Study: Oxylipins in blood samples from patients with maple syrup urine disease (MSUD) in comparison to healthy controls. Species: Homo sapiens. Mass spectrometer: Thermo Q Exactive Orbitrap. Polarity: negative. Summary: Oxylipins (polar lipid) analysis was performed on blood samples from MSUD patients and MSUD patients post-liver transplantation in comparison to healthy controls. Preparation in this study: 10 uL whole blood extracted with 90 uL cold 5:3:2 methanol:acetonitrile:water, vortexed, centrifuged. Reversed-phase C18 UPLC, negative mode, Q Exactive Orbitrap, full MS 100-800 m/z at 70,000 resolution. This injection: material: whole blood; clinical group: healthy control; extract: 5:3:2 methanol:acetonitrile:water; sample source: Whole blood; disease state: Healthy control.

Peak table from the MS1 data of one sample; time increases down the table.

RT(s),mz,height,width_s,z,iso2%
2,237.124,5.4e4,3,-,-
4,131.035,2.2e5,3,-,-
4,208.953,4.7e4,17,-,-
4,286.970,4.7e4,3,-,-
5,265.131,4.5e4,2,-,-
5,213.149,4.8e4,4,-,-
5,237.136,4.6e4,3,-,-
5,152.917,4.9e4,10,-,-
6,112.003,5.4e4,3,-,-
7,103.014,4.4e4,5,-,-
8,187.888,5.5e4,8,-,-
8,160.961,5.2e4,5,-,-
8,155.902,5.2e4,5,-,-
8,262.131,5.0e4,4,-,-
8,328.904,4.7e4,6,-,-
8,155.943,4.7e4,4,-,-
9,133.059,5.0e4,5,-,-
9,332.928,4.4e4,3,-,-
9,246.100,4.3e4,2,-,-
9,317.864,5.5e4,4,-,-
9,238.892,5.3e4,11,-,-
9,248.115,5.3e4,7,-,-
9,172.051,5.2e4,3,-,-
9,131.045,4.8e4,3,-,-
9,198.113,4.2e4,3,-,-
10,257.115,4.3e4,3,-,-
10,237.136,5.0e4,7,-,-
10,263.152,5.0e4,7,-,-
10,162.030,4.7e4,2,-,-
10,228.089,4.7e4,4,-,-
10,184.080,4.4e4,5,-,-
12,202.083,6.7e4,16,-,-
12,214.108,4.9e4,6,-,-
12,231.099,4.4e4,3,-,-
12,362.920,5.5e4,2,-,-
12,246.100,5.3e4,2,-,-
12,184.062,5.0e4,2,-,-
12,196.894,4.5e4,4,-,-
12,237.124,5.1e4,6,-,-
12,236.878,5.0e4,7,-,-
12,328.904,4.9e4,5,-,-
12,130.058,4.5e4,4,-,-
14,308.979,5.3e4,6,-,-
14,559.904,4.5e4,5,-,-
14,217.083,5.0e4,3,-,-
14,153.077,4.7e4,4,-,-
14,176.056,4.6e4,3,-,-
14,307.907,4.5e4,5,-,-
15,205.098,5.5e4,10,-,-
15,306.077,5.1e4,9,-,-
15,239.140,4.8e4,4,-,-
15,207.077,4.5e4,4,-,-
15,203.004,4.9e4,4,-,-
15,207.836,5.2e4,5,-,-
15,384.901,5.0e4,6,-,-
16,248.961,4.5e4,2,-,-
16,116.933,5.1e4,7,-,-
16,154.898,5.0e4,12,-,-
16,268.131,5.8e4,12,-,-
16,126.074,5.6e4,5,-,-
16,100.932,4.7e4,3,-,-
17,362.920,4.3e4,3,-,-
17,186.088,5.4e4,5,-,-
17,387.115,4.7e4,3,-,-
17,329.901,4.5e4,2,-,-
17,205.839,5.2e4,6,-,-
18,144.922,4.6e4,6,-,-
19,265.131,6.3e4,15,-,-
19,277.131,7.1e4,16,-,-
19,239.115,6.2e4,12,-,-
19,241.883,6.1e4,17,-,-
19,243.125,5.9e4,16,-,-
20,262.131,5.8e4,11,-,-
21,164.057,7.4e4,10,-,-
21,145.040,6.8e4,3,-,-
21,219.088,2.0e5,21,-,-
21,155.990,8.4e4,10,-,-
21,272.116,7.2e4,9,-,-
21,106.036,6.6e4,11,-,-
21,276.110,5.7e4,2,-,-
21,247.084,5.7e4,6,-,-
21,240.089,5.1e4,6,-,-
22,190.073,1.9e5,16,-,-
22,176.935,5.6e4,6,-,-
22,154.990,4.8e4,2,-,-
22,184.072,1.6e5,19,-,-
22,234.099,1.0e5,14,-,-
22,290.126,7.2e4,3,-,-
22,248.079,6.7e4,7,-,-
22,261.099,6.7e4,10,-,-
22,211.072,6.7e4,12,-,-
22,264.111,5.3e4,3,-,-
22,138.030,3.9e5,13,-,-
22,141.029,3.8e5,12,-,-
22,155.045,3.7e5,17,-,-
22,135.019,1.5e5,17,-,-
22,109.003,8.7e4,22,-,-
22,126.038,7.5e4,12,-,-
22,143.035,7.1e4,8,-,-
22,206.057,6.5e4,8,-,-
